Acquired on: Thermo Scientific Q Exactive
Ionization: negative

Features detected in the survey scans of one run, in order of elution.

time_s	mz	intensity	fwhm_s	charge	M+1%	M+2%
930	278.986	1.6e5	8	-	-	-
930	265.075	1.4e5	7	-	-	-
930	267.090	1.1e5	7	-	-	-
930	720.950	1.1e5	5	-	-	-
930	239.040	9.2e4	3	-	-	-
930	463.968	8.3e4	5	-	-	-
930	344.958	7.1e4	5	-	-	-
930	125.993	6.4e4	3	-	-	-
930	143.075	6.0e4	6	-	-	-
930	117.019	6.0e4	3	-	-	-
930	136.052	6.0e4	9	-	-	-
930	138.987	5.8e4	5	-	-	-
931	115.040	2.6e5	9	-	-	-
931	185.076	1.7e5	7	-	-	-
931	156.998	1.5e5	9	-	-	-
931	183.013	1.5e5	12	-	-	-
931	352.213	1.3e5	9	-	-	-
931	118.041	1.1e5	60	-	-	-
931	215.015	1.1e5	3	-	-	-
931	85.029	6.7e4	7	-	-	-
931	74.024	6.4e4	5	-	-	-
931	258.047	5.6e4	7	-	-	-
931	346.011	4.9e4	3	-	-	-
931	493.985	3.8e4	4	-	-	-
932	166.983	3.2e5	9	-	-	-
932	227.005	1.1e5	6	-	-	-
932	168.066	6.8e4	6	-	-	-
932	93.046	6.1e4	9	-	-	-
932	123.026	5.8e4	4	-	-	-
932	100.004	5.5e4	3	-	-	-
932	167.983	4.1e4	3	-	-	-
932	196.994	3.4e5	7	-	-	-
932	83.025	3.3e5	5	-	-	-
932	201.025	2.5e5	7	-	-	-
932	516.951	2.4e5	8	-	-	-
932	141.041	2.3e5	5	-	-	-
932	329.988	1.9e5	12	-	-	-
932	313.171	8.2e4	15	-	-	-
932	141.124	8.1e4	4	-	-	-
932	140.995	7.9e4	10	-	-	-
932	556.944	6.8e4	2	-	-	-
932	140.910	6.8e4	6	-	-	-
932	704.918	5.8e4	6	-	-	-
932	307.002	4.4e4	6	-	-	-
932	166.994	4.3e4	6	-	-	-
932	212.090	4.2e4	3	-	-	-
932	128.035	4.2e4	9	-	-	-
933	235.181	8.1e4	8	-	-	-
933	144.045	4.6e4	4	-	-	-
933	154.940	4.6e4	21	-	-	-
933	615.990	4.4e4	5	-	-	-
933	129.976	4.0e4	5	-	-	-
933	142.074	1.8e5	3	-	-	-
933	140.993	1.5e5	6	-	-	-
933	100.010	9.9e4	4	-	-	-
933	181.088	7.7e4	7	-	-	-
933	141.052	4.3e4	3	-	-	-
933	347.990	3.7e4	7	-	-	-
934	224.165	4.2e5	9	-	-	-
934	147.946	1.6e5	27	-	-	-
934	104.035	1.5e5	7	-	-	-
934	283.028	9.9e4	32	-	-	-
934	622.916	7.1e4	4	-	-	-
934	137.036	5.6e4	7	-	-	-
934	90.019	5.1e4	7	-	-	-
934	474.941	5.0e4	19	-	-	-
934	103.957	4.6e4	6	-	-	-
934	140.978	4.5e4	9	-	-	-
934	126.950	4.4e4	8	-	-	-
934	569.933	3.9e4	5	-	-	-
934	257.015	3.8e4	4	-	-	-
934	116.934	3.7e5	5	-	-	-
934	154.947	1.9e5	11	-	-	-
934	235.953	1.7e5	7	-	-	-
934	232.979	8.8e4	10	-	-	-
934	162.893	5.9e4	5	-	-	-
934	232.924	5.7e4	4	-	-	-
934	173.957	5.2e4	4	-	-	-
934	142.966	4.9e4	8	-	-	-
934	140.838	3.9e4	11	-	-	-
934	77.015	3.9e4	11	-	-	-
935	222.913	3.2e5	3	-	-	-
935	352.945	1.9e5	17	-	-	-
935	270.942	1.9e5	44	-	-	-
935	278.000	1.8e5	5	-	-	-
935	98.975	1.1e5	10	-	-	-
935	149.944	1.1e5	9	-	-	-
935	313.931	1.1e5	2	-	-	-
935	147.962	8.4e4	6	-	-	-
935	293.999	6.0e4	6	-	-	-
935	355.978	5.7e4	3	-	-	-
935	162.940	5.4e4	5	-	-	-
935	135.945	5.0e4	3	-	-	-
935	242.994	4.9e4	4	-	-	-
935	189.013	3.8e4	6	-	-	-
936	101.981	3.7e5	8	-	-	-
936	148.970	1.3e5	6	-	-	-
936	225.169	6.5e4	8	-	-	-
936	209.155	3.9e4	2	-	-	-
936	85.999	1.5e5	5	-	-	-
936	99.038	1.0e5	11	-	-	-
936	141.045	5.2e4	3	-	-	-
936	196.025	4.3e4	6	-	-	-
936	248.072	4.2e4	4	-	-	-
936	119.947	4.1e4	8	-	-	-
937	258.986	1.3e5	18	-	-	-
937	200.023	5.2e4	9	-	-	-
937	82.003	4.9e4	6	-	-	-
937	130.060	4.6e4	4	-	-	-
937	141.055	4.2e4	6	-	-	-
937	283.023	3.9e4	5	-	-	-
937	104.035	1.1e5	6	-	-	-
937	135.971	1.0e5	7	-	-	-
937	146.908	9.6e4	6	-	-	-
937	262.955	6.6e4	20	-	-	-
937	157.994	6.1e4	27	-	-	-
938	236.953	2.8e5	5	-	-	-
938	117.929	2.2e5	3	-	-	-
938	76.970	1.5e5	14	-	-	-
938	118.927	5.4e4	12	-	-	-
938	164.978	4.2e4	10	-	-	-
938	115.921	1.2e5	9	-	-	-
938	141.041	1.0e5	12	-	-	-
938	132.923	7.9e4	11	-	-	-
938	392.938	5.4e4	32	-	-	-
938	143.071	5.3e4	5	-	-	-
938	227.201	5.1e4	8	-	-	-
938	256.236	4.1e4	5	-	-	-
938	182.988	3.8e4	5	-	-	-
939	140.999	1.4e5	8	-	-	-
939	160.935	1.1e5	6	-	-	-
939	114.934	1.0e5	9	-	-	-
939	98.975	9.2e4	4	-	-	-
939	159.939	7.1e4	7	-	-	-
939	101.010	4.9e4	7	-	-	-
940	99.926	1.2e5	12	-	-	-
941	180.932	4.3e4	11	-	-	-
941	250.145	3.9e4	6	-	-	-
941	131.091	8.1e4	68	-	-	-
941	176.044	5.0e4	32	-	-	-
941	134.973	4.9e4	28	-	-	-
942	125.900	3.5e5	7	-	-	-
942	174.934	4.0e4	6	-	-	-
942	255.233	2.0e5	55	-	-	-
943	96.976	1.2e5	87	-	-	-
943	103.022	4.7e4	43	-	-	-
943	77.015	4.3e4	8	-	-	-
944	98.975	6.9e4	11	-	-	-
944	126.860	3.9e4	8	-	-	-
944	130.060	3.8e4	3	-	-	-
945	125.900	3.7e5	53	-	-	-
945	125.899	2.5e5	58	-	-	-
945	85.999	2.3e5	9	-	-	-
945	127.897	1.5e5	59	-	-	-
945	104.035	1.1e5	22	-	-	-
945	162.960	9.4e4	48	-	-	-
945	228.932	7.6e4	48	-	-	-
945	100.985	1.4e5	36	-	-	-
945	188.939	7.3e4	44	-	-	-
945	196.073	4.2e4	109	-	-	-
947	76.970	1.2e5	5	-	-	-
947	158.989	9.5e4	39	-	-	-
947	144.975	8.4e4	41	-	-	-
948	186.103	1.1e5	39	-	-	-
948	310.935	9.1e4	43	-	-	-
948	283.264	8.8e4	45	-	-	-
948	140.992	8.3e4	7	-	-	-
949	99.038	5.8e4	4	-	-	-
949	147.022	4.9e4	8	-	-	-
949	145.050	3.8e4	8	-	-	-
950	376.907	5.1e4	33	-	-	-
951	188.905	6.4e4	36	-	-	-
951	131.035	6.2e4	100	-	-	-
951	141.005	1.0e5	4	-	-	-
951	155.065	6.3e4	8	-	-	-
951	458.909	3.9e4	23	-	-	-
953	99.038	5.6e4	7	-	-	-
954	130.060	3.9e4	13	-	-	-
954	334.896	3.9e4	37	-	-	-
954	117.075	3.7e4	56	-	-	-
955	145.970	7.5e4	53	-	-	-
955	294.903	6.2e4	39	-	-	-
956	365.051	8.9e4	80	-	-	-
957	400.868	4.3e4	29	-	-	-
957	256.995	4.9e4	68	-	-	-
958	147.022	5.9e4	7	-	-	-
960	142.996	1.9e5	22	-	-	-
960	211.882	5.8e4	28	-	-	-
960	77.015	4.7e4	4	-	-	-
963	146.908	7.2e4	9	-	-	-
963	155.065	6.3e4	4	-	-	-
965	147.022	5.7e4	10	-	-	-
965	135.895	5.2e4	35	-	-	-
966	141.036	4.5e4	10	-	-	-
967	96.960	8.4e4	79	-	-	-
967	155.065	5.5e4	2	-	-	-
968	281.108	4.1e4	12	-	-	-
969	215.837	1.9e5	48	-	-	-
970	155.065	5.6e4	2	-	-	-
970	271.998	1.0e5	103	-	-	-
